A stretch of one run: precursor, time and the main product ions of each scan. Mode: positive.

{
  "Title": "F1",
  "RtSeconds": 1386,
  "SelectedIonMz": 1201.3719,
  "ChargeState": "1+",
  "peak_list": [[1184.058,754],[1183.130,538],[1177.287,155],[1159.628,182],[1149.029,228],[1116.541,190],[1113.157,999],[1112.076,270],[1073.576,196],[1055.633,136],[1053.552,163],[1039.978,135],[1039.113,759],[1025.408,221],[1006.869,143],[966.089,197],[837.288,297],[807.544,125]]
}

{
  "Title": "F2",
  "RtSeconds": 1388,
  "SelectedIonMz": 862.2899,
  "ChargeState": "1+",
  "peak_list": [[681.176,33],[607.247,70],[533.162,51],[519.018,37],[459.180,73],[445.128,91],[429.078,45],[385.100,60],[371.071,126],[369.090,25],[355.065,96],[341.092,25],[311.058,150],[281.101,22],[237.057,999],[223.134,28],[207.031,55]]
}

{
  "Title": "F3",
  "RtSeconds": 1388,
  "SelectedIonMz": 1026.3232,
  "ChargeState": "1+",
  "peak_list": [[977.400,999],[976.482,165],[755.285,57],[681.284,31],[311.167,21],[237.143,116]]
}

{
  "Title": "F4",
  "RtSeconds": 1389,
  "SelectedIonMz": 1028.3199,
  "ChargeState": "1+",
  "peak_list": [[312.101,23],[311.100,60],[239.077,170],[238.081,247],[237.081,999],[225.046,20],[223.065,77],[207.070,37],[163.061,47]]
}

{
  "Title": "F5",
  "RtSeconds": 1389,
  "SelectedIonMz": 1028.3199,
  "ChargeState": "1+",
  "peak_list": [[979.349,999],[978.690,659],[977.936,190],[757.370,34],[756.303,24],[238.097,29],[237.101,98]]
}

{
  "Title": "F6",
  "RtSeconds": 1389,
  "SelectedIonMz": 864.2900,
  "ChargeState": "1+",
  "peak_list": [[311.098,43],[239.077,215],[238.081,236],[237.080,999],[223.064,35],[163.062,21],[149.045,21]]
}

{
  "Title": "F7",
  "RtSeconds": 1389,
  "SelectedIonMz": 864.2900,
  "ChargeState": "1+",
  "peak_list": [[609.189,59],[535.108,50],[459.212,56],[447.153,65],[445.169,59],[385.164,52],[373.068,50],[371.176,92],[357.125,73],[355.093,78],[313.143,65],[312.101,55],[311.094,113],[239.067,256],[238.057,370],[237.050,999],[222.942,59],[207.084,71]]
}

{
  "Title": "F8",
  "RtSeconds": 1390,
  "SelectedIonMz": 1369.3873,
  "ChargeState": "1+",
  "peak_list": [[1335.261,999],[1334.062,347],[1318.868,62],[1096.903,53],[505.173,52],[504.169,69],[503.245,164],[445.205,41],[431.171,91],[430.138,97],[429.058,338],[371.119,68],[356.157,123],[355.077,251],[343.009,31],[341.010,59],[325.031,33],[281.214,56]]
}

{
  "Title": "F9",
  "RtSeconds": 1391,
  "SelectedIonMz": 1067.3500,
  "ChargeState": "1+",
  "peak_list": [[1049.809,531],[1035.227,348],[1031.124,244],[1011.757,718],[1008.710,598],[1004.994,308],[979.980,310],[979.248,999],[956.490,464],[924.698,557],[909.675,264],[905.214,894],[881.290,320],[837.266,357],[775.613,402],[767.470,674],[537.350,272],[350.033,208]]
}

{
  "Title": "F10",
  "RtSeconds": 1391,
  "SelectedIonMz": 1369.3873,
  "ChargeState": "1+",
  "peak_list": [[1334.325,999],[1333.517,465],[1332.603,57],[1331.661,42],[1317.678,43],[964.287,38],[577.083,48],[504.084,98],[503.130,194],[445.053,63],[430.066,113],[429.120,503],[372.075,54],[371.064,85],[356.051,146],[355.086,337],[340.982,68],[281.183,46]]
}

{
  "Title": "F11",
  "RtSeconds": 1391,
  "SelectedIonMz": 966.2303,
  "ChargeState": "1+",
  "peak_list": [[668.959,999],[608.992,92],[594.940,623],[534.972,517],[475.006,110],[460.953,353],[400.986,181],[359.030,94],[355.071,79],[341.020,128],[299.063,170],[281.053,246],[239.096,219],[225.044,257],[221.085,734],[167.056,80],[149.046,827],[147.066,228]]
}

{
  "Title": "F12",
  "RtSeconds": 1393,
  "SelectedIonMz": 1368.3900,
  "peak_list": [[1333.328,999],[1332.633,337],[1331.809,244],[1317.392,45],[1111.339,33],[1094.976,74],[889.519,38],[651.250,43],[519.157,36],[503.094,464],[445.105,78],[429.148,639],[371.341,82],[355.080,502],[341.042,161],[327.031,35],[324.986,64],[281.125,77]]
}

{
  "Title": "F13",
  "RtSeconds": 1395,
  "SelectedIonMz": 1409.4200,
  "peak_list": [[1390.456,580],[1381.073,482],[1354.904,250],[1352.466,999],[1321.290,547],[1320.240,685],[1319.138,347],[1316.709,578],[1264.291,117],[1233.617,707],[1187.143,439],[963.567,207],[856.081,118]]
}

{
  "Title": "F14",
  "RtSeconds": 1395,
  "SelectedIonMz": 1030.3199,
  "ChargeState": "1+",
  "peak_list": [[313.095,28],[312.100,22],[311.100,32],[240.078,66],[239.077,403],[238.081,424],[237.080,999],[225.060,37],[224.065,22],[223.065,68],[207.070,33],[163.061,47]]
}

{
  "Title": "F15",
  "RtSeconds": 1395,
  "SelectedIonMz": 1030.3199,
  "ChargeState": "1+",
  "peak_list": [[981.331,999],[980.471,353],[979.646,63],[239.083,31],[238.061,25],[237.061,55]]
}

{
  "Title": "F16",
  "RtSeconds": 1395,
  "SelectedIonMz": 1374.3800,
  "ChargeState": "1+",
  "peak_list": [[1339.238,999],[430.309,280]]
}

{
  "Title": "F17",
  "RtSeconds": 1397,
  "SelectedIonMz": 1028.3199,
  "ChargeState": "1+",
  "peak_list": [[311.099,46],[239.077,144],[238.081,218],[237.080,999],[223.065,59],[207.070,37],[163.061,46],[149.046,23]]
}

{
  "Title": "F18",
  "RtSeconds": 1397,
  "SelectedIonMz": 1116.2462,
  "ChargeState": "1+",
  "peak_list": [[1100.225,301],[1098.808,119],[1084.382,570],[1083.384,416],[1082.342,237],[1076.044,114],[1075.033,128],[1068.004,999],[1029.211,234],[1028.319,103],[1027.009,87],[1010.198,92],[994.252,120],[980.292,576],[979.128,207],[906.317,251],[895.073,91],[891.149,82]]
}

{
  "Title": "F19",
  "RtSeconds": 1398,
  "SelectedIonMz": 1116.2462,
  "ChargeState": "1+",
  "peak_list": [[1099.348,382],[1097.875,150],[1083.378,280],[1082.762,47],[1081.309,175],[1077.991,69],[1077.026,56],[1075.893,51],[1075.014,146],[1067.195,999],[1028.820,70],[1028.015,328],[979.157,492],[952.524,76],[904.939,56],[894.258,50],[891.099,88],[820.062,54]]
}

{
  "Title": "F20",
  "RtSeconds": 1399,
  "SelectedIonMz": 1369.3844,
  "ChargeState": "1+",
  "peak_list": [[1335.509,999],[1334.807,557],[1333.713,94],[1319.590,263],[1314.146,96],[1266.216,84],[874.725,149],[504.339,103],[503.198,185],[430.237,186],[429.176,482],[371.013,140],[356.240,102],[355.198,110],[341.918,85],[341.180,120],[325.094,140],[281.150,170]]
}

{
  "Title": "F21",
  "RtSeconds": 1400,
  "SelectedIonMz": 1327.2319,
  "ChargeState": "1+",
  "peak_list": [[1311.356,96],[1293.413,822],[1292.732,356],[1291.522,131],[1277.256,719],[1222.061,64],[1221.291,999],[1220.535,560],[1219.657,69],[1205.199,972],[1204.245,165],[1203.276,354],[1189.218,441],[1188.027,85],[1115.357,126],[1101.040,60],[1055.037,46],[1026.262,49]]
}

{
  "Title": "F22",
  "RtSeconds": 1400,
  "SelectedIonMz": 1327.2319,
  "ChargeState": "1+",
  "peak_list": [[1292.337,282],[1291.681,471],[1276.124,760],[1262.270,42],[1222.567,45],[1220.114,999],[1219.078,187],[1204.182,681],[1203.469,279],[1202.157,187],[1201.327,52],[1188.197,374],[1187.220,180],[1130.236,77],[1116.029,47],[1114.111,52],[1113.214,51],[1100.095,55]]
}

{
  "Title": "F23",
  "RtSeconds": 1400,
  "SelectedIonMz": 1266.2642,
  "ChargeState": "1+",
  "peak_list": [[1248.312,33],[1232.104,999],[1216.295,759],[1215.621,189],[1209.686,21],[1178.971,24],[1160.220,149],[1144.138,26],[1142.276,61],[1141.434,32],[1128.288,127],[1070.189,37],[1054.165,60],[1039.192,22],[943.334,23]]
}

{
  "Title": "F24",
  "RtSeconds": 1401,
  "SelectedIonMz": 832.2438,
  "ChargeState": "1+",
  "peak_list": [[429.091,60],[415.039,232],[400.986,121],[359.030,180],[355.071,999],[344.978,75],[341.019,257],[326.967,55],[299.063,310],[285.011,202],[281.052,471],[267.000,99],[239.096,143],[225.044,156],[221.085,457],[207.033,54],[149.046,290],[147.066,89]]
}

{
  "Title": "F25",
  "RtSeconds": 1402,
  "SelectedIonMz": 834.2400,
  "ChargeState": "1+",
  "peak_list": [[417.036,193],[359.030,182],[357.069,656],[356.072,478],[355.071,999],[343.018,167],[341.019,258],[301.060,164],[299.063,361],[285.011,223],[283.049,222],[282.053,201],[281.052,562],[239.096,202],[225.044,231],[222.086,165],[221.085,671],[149.045,502]]
}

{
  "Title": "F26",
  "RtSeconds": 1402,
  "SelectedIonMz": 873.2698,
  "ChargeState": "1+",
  "peak_list": [[855.720,999],[810.091,328],[790.711,313],[788.407,605],[787.484,284],[774.555,541],[683.373,219],[673.454,333],[659.451,449],[600.438,245],[575.534,240],[571.794,345],[541.298,428],[460.377,480],[425.459,432],[354.234,291],[309.351,623],[276.038,247]]
}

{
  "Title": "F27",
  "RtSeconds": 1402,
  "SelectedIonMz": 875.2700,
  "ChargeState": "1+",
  "peak_list": [[865.570,200],[861.000,394],[858.453,224],[857.837,724],[840.389,366],[839.383,880],[821.547,645],[815.331,365],[808.306,225],[805.637,403],[790.384,498],[705.583,999],[479.145,716],[475.419,264],[442.272,227],[383.300,513],[355.345,320],[337.189,227]]
}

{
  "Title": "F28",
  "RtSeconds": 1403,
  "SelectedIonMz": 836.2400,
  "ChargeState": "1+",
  "peak_list": [[819.072,185],[507.073,125],[506.134,130],[505.146,168],[433.107,59],[432.177,61],[431.096,154],[359.071,272],[358.074,369],[357.054,999],[356.083,495],[355.100,524],[343.039,55],[283.027,180],[282.060,102],[281.087,124],[268.969,65],[267.012,63]]
}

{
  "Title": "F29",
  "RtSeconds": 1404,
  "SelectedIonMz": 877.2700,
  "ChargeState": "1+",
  "peak_list": [[859.645,601],[852.811,412],[850.686,761],[817.578,999],[815.751,691],[790.054,428],[789.186,743],[754.531,419],[747.670,495],[745.282,343],[724.567,463],[687.207,682],[668.713,496],[621.529,578],[501.178,816],[475.962,293],[401.113,561],[349.104,337]]
}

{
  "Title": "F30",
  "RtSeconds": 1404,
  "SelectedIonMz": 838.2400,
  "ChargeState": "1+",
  "peak_list": [[821.233,168],[509.164,97],[507.145,201],[506.171,118],[505.139,96],[433.135,124],[432.170,97],[361.086,103],[360.132,200],[359.100,749],[358.108,686],[357.138,999],[356.169,366],[355.104,267],[285.029,101],[284.081,111],[283.080,221],[282.060,101]]
}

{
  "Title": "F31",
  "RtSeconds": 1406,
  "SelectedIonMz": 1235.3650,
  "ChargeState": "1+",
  "peak_list": [[1201.312,261],[1200.385,57],[1187.091,999],[1185.733,50],[1184.927,50],[1184.244,47],[1171.320,45],[578.828,47],[505.078,60],[503.144,146],[431.125,117],[430.123,85],[429.170,294],[356.264,71],[355.136,148],[341.107,48],[283.102,82],[281.072,57]]
}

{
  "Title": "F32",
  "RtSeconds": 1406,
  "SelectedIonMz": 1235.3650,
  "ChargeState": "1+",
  "peak_list": [[1200.264,207],[1186.256,999],[1185.623,374],[1182.849,42],[946.748,46],[577.134,49],[504.115,203],[503.091,208],[445.130,41],[430.093,125],[429.081,334],[372.108,35],[356.164,74],[355.029,251],[341.074,35],[325.016,43],[281.156,42],[267.072,47]]
}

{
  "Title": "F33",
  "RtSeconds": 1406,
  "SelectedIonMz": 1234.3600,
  "peak_list": [[1218.323,23],[1199.452,76],[1198.750,58],[1185.112,999],[1183.445,109],[1169.258,50],[519.133,59],[503.119,281],[445.145,100],[429.068,347],[414.889,25],[371.093,34],[358.945,41],[355.080,350],[341.069,59],[325.083,25],[280.995,83],[267.052,40]]
}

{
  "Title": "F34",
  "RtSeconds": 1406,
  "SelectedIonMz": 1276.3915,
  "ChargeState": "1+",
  "peak_list": [[1276.401,118],[1268.711,81],[1259.506,46],[1228.123,44],[1225.940,71],[1224.267,88],[1217.484,93],[1189.067,999],[1187.256,84],[1151.645,36],[1115.256,76],[1101.146,56],[1084.997,114],[966.068,41],[951.144,88],[831.200,116],[502.729,92],[355.289,86]]
}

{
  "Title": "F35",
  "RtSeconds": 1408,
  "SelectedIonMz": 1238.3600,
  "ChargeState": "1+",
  "peak_list": [[1203.193,224],[1189.335,999],[1188.535,443],[1187.618,49],[1185.641,51],[579.063,58],[526.367,55],[506.105,117],[505.224,74],[504.122,106],[503.135,124],[431.171,105],[430.272,66],[429.131,180],[357.113,64],[356.197,81],[355.049,163],[341.035,53]]
}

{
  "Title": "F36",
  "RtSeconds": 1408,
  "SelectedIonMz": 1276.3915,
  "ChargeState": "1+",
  "peak_list": [[1260.860,174],[1258.249,108],[1225.432,185],[1224.020,460],[1222.981,122],[1221.930,164],[1216.583,437],[1213.700,132],[1188.226,980],[1187.387,999],[1114.063,346],[1100.515,209],[941.932,336],[783.334,145],[541.155,115],[405.758,128],[365.448,156],[322.145,265]]
}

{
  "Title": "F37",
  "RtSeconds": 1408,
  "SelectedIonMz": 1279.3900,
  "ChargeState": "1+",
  "peak_list": [[1261.046,770],[1252.535,164],[1239.067,242],[1238.177,141],[1227.122,207],[1191.165,999],[1155.057,211],[1152.116,91],[1117.425,90],[1115.310,626],[1103.201,640],[1102.117,294],[1068.201,133],[967.054,255],[833.345,508],[819.304,67],[688.921,143],[295.999,432]]
}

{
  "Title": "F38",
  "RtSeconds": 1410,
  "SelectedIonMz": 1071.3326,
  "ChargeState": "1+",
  "peak_list": [[1053.847,245],[520.360,672],[504.034,360],[447.115,232],[446.146,629],[445.173,383],[430.976,224],[429.135,999],[373.151,353],[372.310,494],[371.204,628],[357.019,341],[356.083,228],[355.147,826],[343.138,252],[341.180,493],[269.025,215],[266.959,464]]
}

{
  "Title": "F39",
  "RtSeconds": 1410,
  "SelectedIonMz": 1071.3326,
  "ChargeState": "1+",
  "peak_list": [[1054.098,196],[1022.931,155],[983.091,626],[519.214,245],[504.060,177],[503.121,159],[446.157,433],[445.201,690],[430.177,434],[429.311,695],[372.080,428],[371.191,926],[356.064,206],[355.155,999],[341.031,321],[281.102,286],[267.940,169],[267.117,148]]
}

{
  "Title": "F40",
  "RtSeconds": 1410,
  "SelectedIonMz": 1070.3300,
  "peak_list": [[1054.160,148],[1052.717,330],[1051.658,164],[1024.972,116],[987.807,121],[981.925,337],[948.867,114],[777.397,134],[719.612,136],[666.440,108],[519.301,674],[503.020,274],[445.177,622],[428.955,853],[371.136,999],[355.077,667],[325.048,417],[267.022,158]]
}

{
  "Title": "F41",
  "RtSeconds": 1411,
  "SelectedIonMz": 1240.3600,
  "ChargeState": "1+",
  "peak_list": [[1191.269,999]]
}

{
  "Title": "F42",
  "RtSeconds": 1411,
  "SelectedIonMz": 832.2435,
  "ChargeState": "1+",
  "peak_list": [[429.091,66],[415.039,222],[400.986,140],[359.030,181],[355.071,999],[344.977,75],[341.019,271],[326.967,59],[299.063,322],[285.011,198],[281.052,482],[267.000,104],[239.096,147],[225.044,167],[221.085,484],[207.033,55],[149.046,281],[147.066,83]]
}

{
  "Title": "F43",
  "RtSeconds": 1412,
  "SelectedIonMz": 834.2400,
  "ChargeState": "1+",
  "peak_list": [[417.035,252],[415.041,157],[359.029,198],[357.070,679],[356.072,558],[355.071,999],[343.017,188],[341.019,299],[299.063,382],[285.012,223],[283.050,225],[282.053,198],[281.053,602],[239.096,190],[225.044,235],[223.082,167],[221.085,711],[149.046,501]]
}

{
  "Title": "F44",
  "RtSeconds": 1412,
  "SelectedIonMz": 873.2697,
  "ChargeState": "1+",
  "peak_list": [[856.655,391],[855.872,409],[855.215,623],[838.469,499],[830.702,294],[788.484,999],[741.174,344],[729.368,294],[723.181,541],[713.135,489],[699.534,498],[618.410,306],[588.114,324],[581.360,336],[532.606,314],[411.277,350],[353.206,308],[310.280,492]]
}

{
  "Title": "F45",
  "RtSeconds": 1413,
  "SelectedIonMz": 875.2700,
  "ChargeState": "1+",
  "peak_list": [[858.898,431],[857.819,999],[846.993,590],[845.738,655],[844.989,511],[840.532,671],[839.506,793],[817.727,558],[815.716,939],[792.871,511],[780.739,459],[768.031,301],[747.011,686],[732.938,296],[710.137,379],[707.784,318],[543.359,378],[483.350,502]]
}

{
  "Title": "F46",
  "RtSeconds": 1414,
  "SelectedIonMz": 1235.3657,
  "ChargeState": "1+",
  "peak_list": [[1220.375,146],[1201.441,256],[1192.702,99],[1187.451,999],[1186.645,318],[1171.212,79],[1057.632,181],[653.237,75],[650.960,78],[505.376,76],[503.146,133],[444.872,84],[431.223,211],[430.099,236],[429.251,210],[357.180,97],[355.194,180],[267.033,132]]
}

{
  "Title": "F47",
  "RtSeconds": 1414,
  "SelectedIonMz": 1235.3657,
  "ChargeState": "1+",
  "peak_list": [[1201.755,232],[1200.563,378],[1186.193,999],[1184.998,291],[1176.161,251],[1013.002,230],[725.153,172],[651.256,192],[607.516,151],[504.255,160],[503.174,409],[430.279,333],[429.277,765],[371.226,132],[355.875,217],[355.105,331],[340.987,189],[280.919,301]]
}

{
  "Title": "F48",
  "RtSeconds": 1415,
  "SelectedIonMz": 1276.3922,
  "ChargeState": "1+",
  "peak_list": [[1232.660,205],[1225.201,81],[1219.130,96],[1198.198,131],[1196.789,100],[1192.405,94],[1190.918,286],[1190.062,999],[1189.257,355],[1166.658,145],[1115.933,679],[1101.083,134],[1076.428,116],[1028.209,250],[1024.170,89],[972.183,72],[771.182,98],[416.845,117]]
}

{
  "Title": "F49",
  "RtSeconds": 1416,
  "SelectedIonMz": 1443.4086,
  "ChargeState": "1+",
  "peak_list": [[1409.370,999],[1408.618,997],[1407.435,155],[1393.177,76],[1169.666,70],[577.218,100],[505.191,84],[504.240,138],[503.162,347],[431.056,202],[430.090,274],[429.074,461],[357.062,66],[356.102,161],[355.136,400],[342.116,98],[341.016,194],[325.047,73]]
}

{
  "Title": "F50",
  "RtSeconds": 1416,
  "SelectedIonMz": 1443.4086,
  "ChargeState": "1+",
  "peak_list": [[1408.249,999],[1407.195,271],[1405.869,100],[1186.255,40],[1170.238,33],[1037.615,41],[504.045,139],[503.208,233],[446.188,47],[445.182,64],[430.008,113],[429.179,400],[416.030,30],[415.009,43],[371.134,57],[356.145,170],[355.024,334],[341.087,142]]
}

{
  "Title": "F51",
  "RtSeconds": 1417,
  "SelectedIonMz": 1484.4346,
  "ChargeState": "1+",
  "peak_list": [[1469.387,265],[1468.659,758],[1466.340,527],[1449.418,507],[1432.110,291],[1425.382,187],[1419.057,367],[1400.433,398],[1394.563,396],[1374.476,920],[1310.802,571],[1158.797,603],[1041.280,404],[874.556,470],[589.271,271],[557.170,494],[375.133,999]]
}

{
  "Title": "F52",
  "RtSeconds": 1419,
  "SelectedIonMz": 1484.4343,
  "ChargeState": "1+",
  "peak_list": [[1432.468,279],[1403.785,483],[1383.642,309],[1329.304,536],[1127.786,407],[889.430,999]]
}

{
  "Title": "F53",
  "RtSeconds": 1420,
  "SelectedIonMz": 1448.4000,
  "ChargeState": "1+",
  "peak_list": [[1404.634,769],[1005.281,789],[896.719,747],[786.508,822],[486.465,789],[444.545,754],[444.480,769],[360.352,824],[298.015,761],[226.190,796],[179.854,948],[157.023,647],[150.989,999],[146.971,832],[103.968,782],[93.927,679]]
}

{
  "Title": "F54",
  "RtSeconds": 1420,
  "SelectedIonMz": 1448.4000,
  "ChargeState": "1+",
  "peak_list": [[1448.379,999],[1413.359,30],[1412.755,12],[1411.886,8],[505.169,7],[355.086,7]]
}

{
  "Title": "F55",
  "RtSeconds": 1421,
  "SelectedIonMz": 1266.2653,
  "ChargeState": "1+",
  "peak_list": [[1234.433,207],[1232.292,943],[1231.153,466],[1224.398,127],[1216.508,999],[1215.854,715],[1207.563,179],[1178.887,289],[1177.271,182],[1160.181,654],[1155.665,191],[1144.279,146],[1143.119,156],[1128.113,529],[1102.420,135],[1070.276,136],[1053.386,128],[1039.589,175]]
}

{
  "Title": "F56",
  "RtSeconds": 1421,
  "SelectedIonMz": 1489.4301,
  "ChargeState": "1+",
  "peak_list": [[1473.202,999],[1472.263,430],[1456.053,268],[1453.003,125],[1449.160,364],[1446.716,143],[1431.456,148],[1415.607,116],[1401.951,375],[1400.776,207],[1399.313,218],[1361.066,115],[1350.382,124],[1323.231,103],[1293.899,100],[1267.273,381],[1251.367,177],[1054.078,117]]
}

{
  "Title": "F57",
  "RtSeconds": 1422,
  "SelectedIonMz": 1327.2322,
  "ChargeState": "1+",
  "peak_list": [[1311.240,276],[1309.963,518],[1293.418,999],[1292.782,527],[1279.319,715],[1277.228,562],[1268.560,225],[1239.931,346],[1222.154,230],[1221.270,641],[1220.261,393],[1210.109,220],[1204.899,430],[1103.137,395],[705.428,230],[645.210,247],[506.390,289],[467.498,218]]
}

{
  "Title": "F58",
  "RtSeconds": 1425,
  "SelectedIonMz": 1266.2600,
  "peak_list": [[1250.087,410],[1248.820,516],[1247.993,265],[1233.266,415],[1230.967,862],[1215.226,969],[1203.430,286],[1189.058,449],[1178.835,824],[1177.983,999],[1176.816,488],[1159.237,327],[1143.401,353],[1127.155,357],[982.756,309],[908.310,282],[791.088,288],[595.594,293]]
}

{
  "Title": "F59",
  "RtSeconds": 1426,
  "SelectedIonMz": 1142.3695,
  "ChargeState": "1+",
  "peak_list": [[1126.951,124],[1110.575,183],[1107.564,110],[1096.964,213],[1093.156,29],[1055.098,999],[1023.445,229],[993.691,67],[980.671,141],[967.100,303],[705.618,232],[641.173,121]]
}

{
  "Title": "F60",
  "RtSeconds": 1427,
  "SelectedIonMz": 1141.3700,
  "peak_list": [[1123.786,619],[1123.036,975],[1116.557,297],[1109.849,324],[1107.976,119],[1105.482,170],[1101.223,78],[1097.147,429],[1093.173,460],[1083.007,999],[1056.219,376],[1040.888,695],[1013.922,214],[979.298,357],[971.641,149],[805.828,233],[683.373,127],[616.656,150]]
}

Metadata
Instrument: LTQ Velos ETD
Study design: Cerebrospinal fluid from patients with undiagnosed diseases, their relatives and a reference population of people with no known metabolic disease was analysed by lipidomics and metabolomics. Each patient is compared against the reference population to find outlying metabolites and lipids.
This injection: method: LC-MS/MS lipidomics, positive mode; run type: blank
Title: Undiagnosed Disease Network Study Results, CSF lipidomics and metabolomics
